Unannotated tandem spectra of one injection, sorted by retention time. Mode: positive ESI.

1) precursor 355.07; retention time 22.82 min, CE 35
**+++ [> 30 %]** 267.01, 336.96
**++ [10–30 %]** 284.83, 336.28, 337.92
**+ [≤ 10 %]** 212.11, 237.09, 254.05, 260.94, 263.99, 269.10, 270.05, 295.16, 296.11, 296.94, 308.73, 309.88, 311.04, 312.10, 313.91, 318.42, 319.15, 319.97, 325.33, 327.07, 334.79, 338.80, 354.85

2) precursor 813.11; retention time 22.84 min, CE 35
**+++ [> 30 %]** 602.12, 794.90
**++ [10–30 %]** 604.11, 698.69, 776.90
**+ [≤ 10 %]** 393.18, 443.15, 511.15, 513.26, 603.12, 676.42, 677.15, 716.40, 718.66, 722.10, 747.82, 748.81, 766.41, 767.24, 768.32, 771.38, 774.52, 782.60, 784.67, 791.82, 792.81, 793.87, 796.34

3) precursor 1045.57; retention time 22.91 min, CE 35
**+++ [> 30 %]** 1027.55
**++ [10–30 %]** 758.46, 1001.53, 1009.43, 1015.65, 1026.63, 1028.46
**+ [≤ 10 %]** 480.43, 521.26, 566.16, 590.46, 698.45, 723.48, 741.46, 810.48, 827.55, 828.32, 854.10, 869.21, 930.48, 931.11, 980.67, 983.54, 986.65, 992.76, 997.71, 1008.36, 1010.64

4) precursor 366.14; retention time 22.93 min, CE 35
**+++ [> 30 %]** 138.05, 168.02, 204.05, 347.86
**++ [10–30 %]** 186.00, 334.00, 338.14, 348.97
**+ [≤ 10 %]** 125.93, 144.13, 272.97, 279.85, 281.02, 294.03, 301.92, 306.00, 320.17, 321.52, 322.21, 323.07, 324.99, 329.98, 330.93, 331.95, 337.20, 356.28, 357.95, 365.76

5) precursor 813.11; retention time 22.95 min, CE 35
**+++ [> 30 %]** 602.13, 795.02
**++ [10–30 %]** 513.26, 604.13, 698.80, 776.62, 794.32
**+ [≤ 10 %]** 391.13, 393.06, 443.11, 600.73, 603.20, 676.94, 716.04, 719.58, 722.26, 747.37, 748.89, 749.78, 752.63, 753.55, 766.60, 768.73, 774.92, 777.43, 792.01, 792.82, 796.20

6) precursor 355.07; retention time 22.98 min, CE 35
**+++ [> 30 %]** 266.94, 337.00
**++ [10–30 %]** 270.16, 336.30, 338.03
**+ [≤ 10 %]** 239.26, 242.13, 247.02, 254.04, 255.07, 260.87, 268.86, 284.23, 284.96, 309.09, 310.33, 311.19, 312.34, 313.35, 319.02, 320.10, 323.19, 325.12, 334.81, 339.08, 345.65, 346.54, 354.98

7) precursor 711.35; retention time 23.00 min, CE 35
**+++ [> 30 %]** 333.18, 596.84, 675.04, 692.92, 693.69, 694.36
**++ [10–30 %]** 379.15, 443.27, 444.31, 565.43, 597.70, 614.73, 616.83, 617.82, 651.28, 665.41, 666.71, 667.65, 674.43, 676.24, 678.66, 690.90, 692.15, 701.77
**+ [≤ 10 %]** 657.18, 664.50, 680.83, 681.62

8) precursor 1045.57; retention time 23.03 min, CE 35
**+++ [> 30 %]** 1001.54, 1015.61, 1027.63, 1028.69
**++ [10–30 %]** 758.48, 1010.64
**+ [≤ 10 %]** 408.21, 489.31, 503.34, 521.28, 539.15, 573.46, 584.33, 634.36, 652.33, 671.45, 698.25, 741.49, 827.64, 828.55, 845.55, 932.61, 980.47, 983.63, 992.61, 997.57, 1009.64, 1027.03

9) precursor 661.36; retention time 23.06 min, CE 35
**+++ [> 30 %]** 617.31, 642.64, 643.50, 644.45
**++ [10–30 %]** 359.23, 546.83, 625.29, 626.32
**+ [≤ 10 %]** 400.26, 472.28, 487.20, 489.32, 548.06, 566.42, 582.38, 583.19, 584.32, 599.35, 608.25, 609.41, 614.60, 622.78, 627.31, 629.05, 631.24, 640.91, 645.51, 652.01

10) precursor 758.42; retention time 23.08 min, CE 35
**+++ [> 30 %]** 739.84, 740.49, 741.40
**++ [10–30 %]** 480.27, 644.15, 698.41, 714.48, 721.82, 722.51, 723.39
**+ [≤ 10 %]** 342.27, 365.09, 489.34, 497.28, 521.19, 548.17, 549.27, 566.21, 567.33, 643.45, 661.49, 680.23, 696.39, 697.66, 713.86, 724.42, 728.45, 739.24

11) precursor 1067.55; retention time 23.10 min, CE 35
**+++ [> 30 %]** 911.46, 1023.57, 1049.60
**++ [10–30 %]** 867.50, 893.44, 1007.60, 1037.64, 1048.99
**+ [≤ 10 %]** 805.49, 806.50, 823.45, 824.62, 837.47, 849.38, 875.57, 881.50, 952.71, 963.54, 989.33, 993.47, 1005.55, 1006.86, 1008.68, 1019.49, 1022.92, 1031.04, 1031.67, 1050.63

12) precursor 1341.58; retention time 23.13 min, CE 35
**+++ [> 30 %]** 1121.49, 1221.52, 1323.54
**++ [10–30 %]** 848.59, 1138.65, 1324.55
**+ [≤ 10 %]** 486.42, 606.38, 717.96, 736.29, 1060.52, 1087.35, 1093.33, 1104.37, 1120.53, 1137.71, 1185.18, 1204.61, 1232.47, 1240.75, 1250.70, 1260.09, 1263.62, 1267.95, 1296.91, 1305.60, 1306.76, 1322.45

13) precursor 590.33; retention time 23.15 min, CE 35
**+++ [> 30 %]** 546.29, 554.05, 571.76, 572.45, 573.28
**++ [10–30 %]** 359.21, 379.18, 475.82, 495.88, 496.88, 555.26, 556.27, 557.73, 560.34, 567.99, 570.92, 574.56, 580.17, 581.13
**+ [≤ 10 %]** 341.20, 342.22, 381.08, 477.00, 498.89, 529.31, 537.42, 553.29, 558.84

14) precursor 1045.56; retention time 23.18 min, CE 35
**+++ [> 30 %]** 1001.54, 1015.62, 1027.62, 1028.61
**++ [10–30 %]** 758.45
**+ [≤ 10 %]** 359.27, 391.23, 408.24, 489.33, 503.33, 521.32, 539.04, 573.33, 590.27, 634.26, 680.47, 698.59, 741.56, 810.45, 827.45, 828.52, 845.60, 983.61, 997.58, 1009.65, 1010.55, 1011.66, 1026.98

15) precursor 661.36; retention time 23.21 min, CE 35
**+++ [> 30 %]** 643.28, 644.39
**++ [10–30 %]** 546.96, 617.39, 626.31, 642.25
**+ [≤ 10 %]** 341.24, 359.27, 468.99, 472.28, 489.45, 525.01, 548.02, 573.29, 581.37, 582.40, 590.77, 599.20, 600.18, 614.78, 616.39, 624.76, 625.42, 627.44, 628.77, 640.92, 645.51, 652.01

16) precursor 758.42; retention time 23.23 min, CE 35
**+++ [> 30 %]** 740.26, 741.39
**++ [10–30 %]** 643.98, 698.58, 714.40, 722.05, 723.30, 737.90, 739.18
**+ [≤ 10 %]** 359.22, 376.29, 480.25, 566.24, 567.41, 584.47, 601.12, 602.26, 664.75, 680.29, 681.29, 694.60, 696.48, 697.54, 712.82, 724.39, 727.74, 728.52, 734.69

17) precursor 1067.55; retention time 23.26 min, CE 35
**+++ [> 30 %]** 911.47, 1023.62, 1049.50
**++ [10–30 %]** 867.50, 893.48, 1007.50, 1037.80
**+ [≤ 10 %]** 805.47, 806.41, 823.55, 849.40, 875.54, 881.10, 881.73, 952.75, 963.37, 987.91, 989.63, 993.33, 1005.47, 1006.25, 1013.50, 1019.61, 1026.15, 1031.29, 1037.14, 1047.94, 1050.69

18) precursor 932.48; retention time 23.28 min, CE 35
**+++ [> 30 %]** 902.38, 913.82, 914.62, 915.61
**++ [10–30 %]** 741.43, 758.43, 817.84, 870.37, 884.70, 888.78, 895.93, 897.46
**+ [≤ 10 %]** 359.11, 497.19, 521.32, 573.51, 698.47, 722.95, 723.58, 724.56, 802.99, 818.67, 867.54, 885.75, 888.03, 899.74, 911.97, 912.85

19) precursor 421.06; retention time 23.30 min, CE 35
**+++ [> 30 %]** 210.08, 402.99, 404.05
**++ [10–30 %]** 402.32
**+ [≤ 10 %]** 178.01, 287.87, 290.19, 307.11, 326.87, 329.90, 344.94, 346.92, 348.06, 357.15, 365.03, 375.10, 376.45, 377.11, 378.23, 382.92, 384.99, 386.96, 390.20, 391.12, 392.84, 400.67, 401.51, 420.79

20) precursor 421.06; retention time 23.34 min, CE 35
**+++ [> 30 %]** 210.03, 402.80, 403.97
**+ [≤ 10 %]** 123.96, 178.13, 287.78, 307.15, 326.88, 335.16, 337.30, 346.96, 349.05, 356.74, 374.47, 375.12, 376.89, 380.03, 383.16, 384.67, 386.14, 387.04, 390.25, 391.02, 392.18, 393.11, 401.15, 411.69, 420.82

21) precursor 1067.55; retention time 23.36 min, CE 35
**+++ [> 30 %]** 911.49, 1023.73, 1049.51
**++ [10–30 %]** 893.52, 1007.58, 1037.50
**+ [≤ 10 %]** 806.56, 823.44, 824.37, 849.65, 866.97, 867.60, 875.58, 881.60, 894.52, 952.89, 963.62, 993.62, 1004.97, 1005.59, 1006.68, 1019.73, 1023.10, 1025.85, 1030.59, 1031.57, 1047.63, 1050.39

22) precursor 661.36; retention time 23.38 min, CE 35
**+++ [> 30 %]** 643.31, 644.40
**++ [10–30 %]** 546.94, 617.47, 625.35, 642.42
**+ [≤ 10 %]** 359.21, 400.29, 489.33, 524.93, 565.06, 566.64, 567.66, 574.49, 582.38, 599.31, 609.48, 615.68, 616.64, 622.85, 624.52, 626.38, 627.41, 630.66, 631.37, 638.92, 640.90, 645.50

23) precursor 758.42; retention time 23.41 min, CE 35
**+++ [> 30 %]** 740.25, 741.47
**++ [10–30 %]** 643.76, 698.49, 714.52, 722.00, 723.01
**+ [≤ 10 %]** 359.25, 480.35, 497.18, 513.43, 548.40, 566.33, 644.64, 661.45, 663.78, 694.53, 696.44, 697.60, 705.08, 711.78, 713.68, 719.96, 723.91, 737.41, 738.20, 739.23, 748.00

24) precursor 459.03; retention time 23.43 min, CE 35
**+++ [> 30 %]** 250.00, 338.95, 352.05, 382.97, 440.94, 441.91
**++ [10–30 %]** 400.90
**+ [≤ 10 %]** 232.00, 248.14, 265.93, 281.06, 331.09, 337.92, 345.06, 348.91, 364.91, 386.20, 387.07, 400.06, 414.05, 415.07, 416.15, 423.04, 426.97, 440.03, 443.26, 449.45, 458.89

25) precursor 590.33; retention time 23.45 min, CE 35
**+++ [> 30 %]** 546.28, 572.12, 573.24
**++ [10–30 %]** 359.20, 475.82, 553.99, 555.13, 570.01, 571.13
**+ [≤ 10 %]** 379.03, 381.16, 465.02, 477.01, 495.91, 496.97, 498.91, 528.15, 529.35, 530.61, 537.51, 543.89, 551.95, 553.37, 557.60, 558.66, 575.15, 580.72, 581.45

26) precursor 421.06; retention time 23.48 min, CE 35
**+++ [> 30 %]** 210.03, 404.00
**++ [10–30 %]** 402.43, 403.07
**+ [≤ 10 %]** 132.95, 177.98, 288.01, 307.03, 318.74, 322.04, 326.92, 330.11, 335.16, 347.07, 348.20, 350.08, 361.58, 375.11, 376.94, 378.03, 384.22, 385.02, 385.91, 386.90, 390.13, 392.90, 394.02, 401.09

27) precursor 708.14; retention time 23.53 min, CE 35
**+++ [> 30 %]** 288.13, 443.07, 497.11, 531.19, 593.80, 601.23, 671.79, 689.50, 690.20, 691.18
**++ [10–30 %]** 513.13, 573.13, 598.93, 647.21, 649.17, 675.81, 687.91, 692.29, 698.43
**+ [≤ 10 %]** 304.08, 498.14, 571.68, 616.70, 631.90, 648.16, 663.29, 669.58, 672.98

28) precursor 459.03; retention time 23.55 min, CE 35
**+++ [> 30 %]** 250.07, 338.90, 352.08, 382.91, 441.06, 442.01
**++ [10–30 %]** 401.00, 440.41
**+ [≤ 10 %]** 231.90, 248.10, 280.85, 308.09, 330.85, 338.04, 344.91, 350.04, 364.99, 383.98, 386.05, 400.05, 412.79, 414.07, 414.93, 422.88, 426.95, 431.23, 438.80, 458.65

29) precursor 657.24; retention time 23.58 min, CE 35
**+++ [> 30 %]** 204.14, 366.18, 542.83, 620.97, 638.93
**++ [10–30 %]** 274.16, 520.97, 521.97, 562.88, 613.26, 619.54, 624.98, 636.96, 638.25, 640.00, 647.61
**+ [≤ 10 %]** 365.50, 479.90, 565.97, 567.85, 582.36, 596.75, 602.55, 611.07, 612.20, 618.48, 626.15, 641.17

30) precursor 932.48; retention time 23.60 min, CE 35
**+++ [> 30 %]** 817.73, 896.02, 902.51, 913.95, 914.72, 915.52
**++ [10–30 %]** 722.15, 741.36, 818.67, 884.50, 885.74, 888.66
**+ [≤ 10 %]** 724.57, 758.57, 795.78, 803.77, 836.26, 854.57, 868.87, 870.53, 887.98, 893.53, 896.83, 897.58, 899.82, 904.70, 911.93, 913.15

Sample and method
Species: Homo sapiens
Mass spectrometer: Thermo LTQ XL
Treatment: exercise on treadmill
Material: sweat
Fraction: gel slice 4
Method: gel loaded with 175ug_Peptide
Run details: chromatography: Reversed phase; Easy-Spray PepMap 50µm x 150µm, 100Å, 2µm
Study: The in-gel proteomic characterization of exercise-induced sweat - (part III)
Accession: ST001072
